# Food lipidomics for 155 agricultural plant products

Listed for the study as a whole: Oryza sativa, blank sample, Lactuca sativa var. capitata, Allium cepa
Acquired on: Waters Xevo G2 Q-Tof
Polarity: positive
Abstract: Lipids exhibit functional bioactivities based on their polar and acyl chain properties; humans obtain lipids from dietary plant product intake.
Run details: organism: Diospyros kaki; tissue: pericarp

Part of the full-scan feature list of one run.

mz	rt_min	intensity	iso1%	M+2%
151.122	10.18	5.3e2	-	-
1014.831	10.18	3.9e2	-	-
338.339	10.19	3.7e2	-	-
1013.845	10.19	3.3e2	-	-
531.393	10.20	3.3e2	-	-
988.827	10.21	9.2e2	-	-
1057.878	10.21	7.6e2	-	-
908.855	10.21	6.6e2	-	-
763.636	10.21	5.7e2	-	-
1005.666	10.21	3.2e2	-	-
391.288	10.23	1.0e3	-	-
989.850	10.23	7.3e2	-	-
792.645	10.23	4.5e2	-	-
793.671	10.23	3.8e2	-	-
407.364	10.23	3.5e2	-	-
817.667	10.24	4.9e2	-	-
1013.818	10.25	4.5e2	-	-
129.103	10.25	3.9e2	-	-
664.615	10.25	3.5e2	-	-
991.860	10.26	6.3e2	-	-
114.093	10.26	5.8e2	-	-
987.829	10.26	6.2e2	-	-
427.376	10.26	5.5e2	-	-
759.611	10.26	7.5e2	-	-
663.614	10.26	6.3e2	-	-
1017.821	10.26	3.7e2	-	-
1013.855	10.26	3.4e2	-	-
169.134	10.27	9.9e2	-	-
1008.849	10.27	7.6e2	-	-
155.119	10.27	4.0e2	-	-
779.633	10.27	3.6e2	-	-
147.929	10.27	8.7e2	-	-
793.671	10.27	3.5e2	-	-
992.871	10.28	7.2e2	-	-
301.217	10.28	4.4e2	-	-
190.958	10.28	6.5e2	-	-
1058.848	10.29	9.7e2	54	-
206.149	10.29	4.6e2	-	-
976.831	10.29	4.4e2	-	-
761.618	10.29	4.3e2	-	-
952.818	10.29	9.1e2	-	-
635.571	10.29	5.3e2	-	-
169.131	10.29	8.5e2	-	-
1008.832	10.29	7.7e2	-	-
759.600	10.29	7.1e2	-	-
125.107	10.29	5.4e2	-	-
976.847	10.30	7.4e2	-	-
989.830	10.30	3.9e2	-	-
987.817	10.30	5.5e2	-	-
816.684	10.30	4.9e2	-	-
992.885	10.31	4.4e2	-	-
788.644	10.31	3.5e2	-	-
663.607	10.31	3.5e2	-	-
149.023	10.32	9.1e2	-	-
906.824	10.32	5.5e2	-	-
156.139	10.32	5.0e2	-	-
1004.848	10.32	4.2e2	-	-
151.120	10.32	3.6e2	-	-
1004.824	10.32	8.4e2	-	-
1030.852	10.32	4.8e2	-	-
1018.859	10.32	4.7e2	-	-
170.125	10.33	5.8e2	-	-
906.809	10.33	6.4e2	-	-
427.372	10.33	5.0e2	-	-
977.849	10.33	3.5e2	-	-
881.827	10.33	4.0e2	-	-
1059.872	10.34	5.9e2	-	-
908.852	10.34	4.1e2	-	-
777.620	10.34	5.9e2	79	-
188.958	10.35	8.5e2	-	-
1030.831	10.35	5.1e2	-	-
199.171	10.35	4.1e2	-	-
183.152	10.35	4.0e2	-	-
635.573	10.35	5.5e2	-	-
219.178	10.35	4.7e2	-	-
817.679	10.35	3.4e2	-	-
763.642	10.35	3.3e2	-	-
129.102	10.36	5.7e2	-	-
128.106	10.36	5.0e2	-	-
934.862	10.36	5.3e2	-	-
338.339	10.36	3.8e2	-	-
279.157	10.38	6.7e2	-	-
171.142	10.38	3.5e2	-	-
169.134	10.39	1.0e3	-	-
392.290	10.39	3.6e2	-	-
167.033	10.39	3.3e2	-	-
128.108	10.40	5.1e2	-	-
188.955	10.40	8.0e2	-	-
111.089	10.41	5.6e2	-	-
1206.053	10.41	4.0e2	-	-
1035.852	10.41	3.8e2	-	-
763.605	10.41	3.5e2	-	-
190.956	10.42	9.0e2	-	-
190.959	10.42	6.7e2	-	-
151.124	10.42	4.2e2	-	-
1019.846	10.42	3.2e2	-	-
114.091	10.42	3.2e2	-	-
791.656	10.42	7.3e2	-	-
111.092	10.42	4.5e2	-	-
169.131	10.43	8.1e2	-	-
1004.829	10.43	6.8e2	-	-
301.218	10.43	4.9e2	-	-
1057.875	10.43	3.8e2	-	-
1060.880	10.44	5.7e2	-	-
183.151	10.44	5.5e2	-	-
804.639	10.44	4.4e2	-	-
1017.852	10.44	3.3e2	-	-
129.104	10.45	4.0e2	-	-
427.374	10.45	7.5e2	-	-
805.647	10.45	4.7e2	-	-
1007.804	10.45	3.2e2	84	-
142.119	10.45	4.5e2	-	-
1019.834	10.45	4.4e2	-	-
167.029	10.45	4.2e2	-	-
763.629	10.45	4.1e2	-	-
139.122	10.46	5.3e2	-	-
1059.862	10.46	9.0e2	-	-
926.861	10.46	6.0e2	-	-
167.038	10.47	3.4e2	-	-
533.409	10.47	3.3e2	-	-
279.158	10.48	7.3e2	-	-
777.622	10.48	4.6e2	-	-
207.159	10.48	3.5e2	-	-
1035.875	10.48	5.2e2	-	-
129.101	10.48	4.5e2	-	-
762.612	10.48	8.8e2	-	-
922.882	10.48	5.5e2	-	-
151.122	10.48	5.0e2	-	-
188.961	10.48	4.8e2	-	-
128.110	10.48	3.2e2	-	-
714.520	10.48	3.2e2	-	-
1045.872	10.49	4.0e2	-	-
1048.873	10.49	3.6e2	-	-
987.810	10.49	3.3e2	-	-
171.148	10.50	3.7e2	-	-
183.147	10.50	7.3e2	-	-
128.107	10.50	4.5e2	-	-
139.116	10.51	6.5e2	-	-
1058.859	10.51	5.9e2	-	-
1059.883	10.52	9.2e2	39	-
183.141	10.52	3.8e2	-	-
1035.860	10.52	3.7e2	-	-
207.160	10.52	3.6e2	-	-
1045.853	10.52	3.5e2	-	-
763.648	10.53	4.6e2	-	-
1007.857	10.53	4.5e2	-	-
158.155	10.53	4.1e2	-	-
789.642	10.53	3.5e2	-	-
128.106	10.53	5.4e2	-	-
1019.839	10.53	4.1e2	-	-
1460.363	10.53	4.1e2	-	-
1007.823	10.54	9.9e2	-	-
338.345	10.54	3.4e2	-	-
791.659	10.54	3.4e2	-	-
987.810	10.54	5.1e2	-	-
111.088	10.54	4.1e2	-	-
155.120	10.54	4.0e2	-	-
1048.887	10.54	4.0e2	-	-
167.028	10.54	3.6e2	-	-
988.828	10.55	9.0e2	74	-
976.853	10.55	3.4e2	-	-
988.815	10.55	8.8e2	76	-
1031.820	10.55	3.9e2	-	-
167.038	10.55	3.4e2	-	-
1015.859	10.55	5.8e2	-	-
155.114	10.55	4.2e2	-	-
195.119	10.56	5.1e2	-	-
1060.892	10.56	4.7e2	-	-
790.649	10.56	3.7e2	-	-
301.208	10.56	4.9e2	-	-
1060.857	10.56	3.6e2	-	-
948.885	10.56	3.2e2	-	-
171.152	10.57	4.5e2	-	-
151.123	10.57	5.6e2	-	-
167.034	10.57	4.8e2	-	-
760.619	10.57	3.3e2	-	-
1004.844	10.58	5.9e2	-	-
1035.863	10.58	5.8e2	-	-
1005.777	10.58	4.8e2	-	-
409.375	10.58	4.1e2	-	-
1019.839	10.58	3.8e2	-	-
805.643	10.58	3.7e2	-	-
790.664	10.59	5.3e2	-	-
128.108	10.59	5.0e2	-	-
1031.854	10.59	6.6e2	-	-
190.958	10.60	7.7e2	-	-
1049.832	10.60	4.3e2	-	-
139.122	10.60	3.4e2	-	-
111.092	10.60	4.8e2	-	-
427.382	10.60	4.1e2	-	-
151.127	10.60	3.4e2	-	-
988.800	10.61	4.9e2	-	-
777.618	10.61	3.8e2	-	-
734.606	10.61	5.0e2	-	-
1460.392	10.61	4.3e2	-	-
125.104	10.62	5.2e2	-	-
183.153	10.62	5.2e2	-	-
1014.837	10.62	4.4e2	82	-
1061.884	10.62	6.7e2	-	-
188.958	10.62	9.4e2	-	-
1032.835	10.63	1.0e3	-	-
733.590	10.63	4.4e2	-	-
989.791	10.63	3.2e2	-	-
151.123	10.64	4.1e2	-	-
167.033	10.64	3.2e2	-	-
533.422	10.64	3.2e2	-	-
207.157	10.64	5.7e2	-	-
125.109	10.64	4.8e2	-	-
1058.859	10.64	4.6e2	-	-
149.925	10.65	6.1e2	-	-
279.158	10.65	3.5e2	-	-
1005.814	10.65	8.8e2	-	-
149.023	10.65	8.1e2	-	-
1031.865	10.65	5.8e2	-	-
1032.905	10.65	3.3e2	-	-
762.637	10.65	9.1e2	-	-
171.147	10.65	4.0e2	-	-
171.138	10.66	3.7e2	-	-
183.148	10.66	4.4e2	-	-
114.093	10.66	4.3e2	-	-
937.885	10.66	4.2e2	-	-
778.624	10.66	3.9e2	-	-
1005.841	10.67	1.0e3	-	-
733.589	10.67	5.0e2	73	-
991.887	10.67	3.9e2	-	-
170.126	10.68	8.9e2	-	-
190.960	10.68	5.4e2	-	-
128.103	10.68	4.1e2	-	-
1007.857	10.68	3.4e2	-	-
1059.855	10.68	9.7e2	-	-
1014.843	10.68	5.2e2	-	-
199.173	10.68	3.9e2	-	-
190.957	10.69	9.9e2	-	-
1048.875	10.69	5.7e2	-	-
937.910	10.69	3.2e2	-	-
787.631	10.69	5.0e2	-	-
788.641	10.69	4.7e2	-	-
777.607	10.69	4.1e2	-	-
1015.842	10.70	6.1e2	-	-
151.120	10.70	5.0e2	-	-
760.593	10.70	4.1e2	-	-
1036.874	10.70	4.3e2	-	-
533.408	10.70	4.3e2	-	-
982.856	10.70	4.1e2	-	-
990.872	10.70	3.9e2	-	-
999.786	10.70	3.9e2	-	-
129.098	10.70	3.5e2	-	-
989.829	10.71	6.5e2	-	-
169.134	10.72	8.9e2	-	-
301.211	10.72	4.8e2	-	-
1060.919	10.74	7.7e2	-	-
1058.920	10.74	5.4e2	-	-
663.606	10.74	5.0e2	-	-
1121.965	10.74	4.5e2	-	-
1095.943	10.74	4.0e2	-	-
1057.905	10.74	3.8e2	-	-
1072.929	10.74	3.5e2	-	-
1058.855	10.74	3.3e2	-	-
992.886	10.75	5.9e2	-	-
1049.955	10.75	5.2e2	34	-
1108.966	10.75	4.2e2	-	-
1095.757	10.77	9.2e2	53	34
983.819	10.77	5.3e2	-	-
1461.303	10.77	3.9e2	-	-
1095.964	10.78	4.4e2	-	-
139.123	10.78	3.9e2	-	-
1032.936	10.78	3.7e2	-	-
151.125	10.79	3.8e2	-	-
1120.968	10.79	3.8e2	-	-
1460.395	10.81	3.7e2	-	-
990.841	10.81	3.3e2	-	-
1093.740	10.82	6.5e2	86	-
128.107	10.82	5.4e2	-	-
1459.367	10.83	5.6e2	-	-
1035.849	10.83	3.5e2	-	-
129.105	10.84	4.0e2	-	-
663.614	10.84	3.2e2	-	-
1069.713	10.84	6.0e2	-	-
1014.841	10.85	5.5e2	-	-
155.115	10.85	3.4e2	-	-
1059.874	10.85	6.8e2	-	-
1060.863	10.85	5.7e2	-	-
171.150	10.85	3.7e2	-	-
1093.758	10.85	5.1e2	-	-
428.374	10.85	3.9e2	-	-
1460.375	10.85	3.2e2	-	-
787.645	10.85	3.2e2	-	-
759.606	10.86	3.5e2	-	-
279.156	10.86	5.4e2	-	-
960.768	10.86	3.7e2	-	-
908.850	10.87	5.0e2	-	-
1035.902	10.87	4.2e2	-	-
1032.934	10.87	3.5e2	-	-
167.034	10.88	5.2e2	-	-
979.891	10.88	5.7e2	-	-
1006.824	10.88	4.5e2	-	-
1059.889	10.88	3.8e2	-	-
142.122	10.88	3.2e2	-	-
111.093	10.89	6.3e2	-	-
427.381	10.89	4.5e2	-	-
1059.844	10.89	4.1e2	-	-
788.637	10.89	3.4e2	-	-
149.025	10.90	1.0e3	-	-
761.602	10.90	3.9e2	-	-
990.828	10.90	1.0e3	-	-
950.893	10.90	4.7e2	-	-
1032.883	10.91	5.1e2	-	-
1035.888	10.91	4.6e2	-	-
1016.836	10.91	4.5e2	-	-
1048.937	10.91	4.3e2	-	-
1034.871	10.91	8.7e2	-	-
1015.846	10.91	7.7e2	-	-
199.171	10.91	3.6e2	-	-
909.863	10.91	3.3e2	-	-
170.130	10.92	9.6e2	-	-
763.611	10.92	6.0e2	-	-
301.215	10.92	4.4e2	-	-
1047.893	10.92	4.1e2	-	-
1060.880	10.92	4.1e2	-	-
169.138	10.92	3.9e2	-	-
762.633	10.92	9.5e2	-	-
935.861	10.92	5.3e2	-	-
183.153	10.92	4.0e2	-	-
1006.844	10.93	6.8e2	-	-
129.103	10.93	4.1e2	-	-
1048.878	10.93	3.6e2	-	-
1014.838	10.93	8.4e2	-	-
950.922	10.93	3.6e2	-	-
908.838	10.94	5.7e2	-	-
301.211	10.94	4.1e2	-	-
773.626	10.94	3.7e2	-	-
1007.880	10.94	3.6e2	-	-
1034.874	10.94	9.3e2	-	-
171.147	10.95	5.4e2	-	-
761.625	10.95	9.1e2	-	-
989.829	10.95	7.4e2	-	-
151.121	10.95	3.5e2	-	-
427.379	10.96	5.9e2	-	-
773.617	10.96	5.0e2	-	-
1032.872	10.96	5.9e2	-	-
207.168	10.96	3.7e2	-	-
128.105	10.97	6.4e2	-	-
198.162	10.97	4.4e2	-	-
111.093	10.97	4.2e2	-	-
1007.842	10.97	3.4e2	-	-
788.641	10.98	3.9e2	-	-
1033.904	10.98	3.8e2	-	-
139.123	10.98	5.0e2	-	-
773.603	10.98	3.2e2	-	-
1060.869	10.99	4.4e2	-	-
992.897	10.99	6.3e2	-	-
207.157	10.99	3.7e2	-	-
151.128	10.99	3.4e2	-	-
1015.847	11.00	6.8e2	-	-
114.091	11.00	4.6e2	-	-
155.119	11.00	3.8e2	-	-
1001.831	11.00	3.3e2	-	-
170.124	11.01	7.1e2	-	-
207.162	11.01	3.9e2	-	-
1033.819	11.01	5.4e2	-	-
111.089	11.01	4.5e2	-	-
1061.883	11.01	6.8e2	-	-
183.148	11.01	4.9e2	-	-
190.955	11.02	7.2e2	-	-
149.023	11.02	6.8e2	-	-
167.036	11.02	4.9e2	-	-
251.189	11.02	3.8e2	-	-
301.216	11.02	3.3e2	-	-
990.809	11.02	7.8e2	-	-
1015.829	11.02	7.3e2	-	-
128.101	11.02	4.1e2	-	-
129.101	11.03	6.8e2	-	-
789.653	11.03	4.6e2	72	-
1059.894	11.03	4.4e2	-	-
1047.920	11.03	3.5e2	-	-
773.626	11.03	3.4e2	-	-
1017.873	11.03	3.4e2	-	-
338.344	11.03	3.4e2	-	-
1034.899	11.04	3.9e2	-	-
151.129	11.05	7.1e2	-	-
149.924	11.05	7.0e2	-	-
787.661	11.05	4.5e2	-	-
987.815	11.05	3.9e2	-	-
392.296	11.05	8.1e2	-	-
1016.846	11.06	8.8e2	-	-
1048.914	11.06	3.2e2	-	-
151.123	11.07	4.6e2	-	-
1043.872	11.07	3.7e2	-	-
128.109	11.07	4.7e2	-	-
1040.834	11.07	3.3e2	-	-
790.637	11.08	4.8e2	-	-
1047.841	11.08	3.6e2	-	-
1074.907	11.08	5.0e2	37	-
764.635	11.08	3.8e2	-	-
992.885	11.08	3.4e2	-	-
183.151	11.09	5.8e2	-	-
1017.847	11.09	3.8e2	-	-
427.375	11.09	6.6e2	-	-
188.963	11.09	6.5e2	-	-
534.430	11.09	3.4e2	-	-
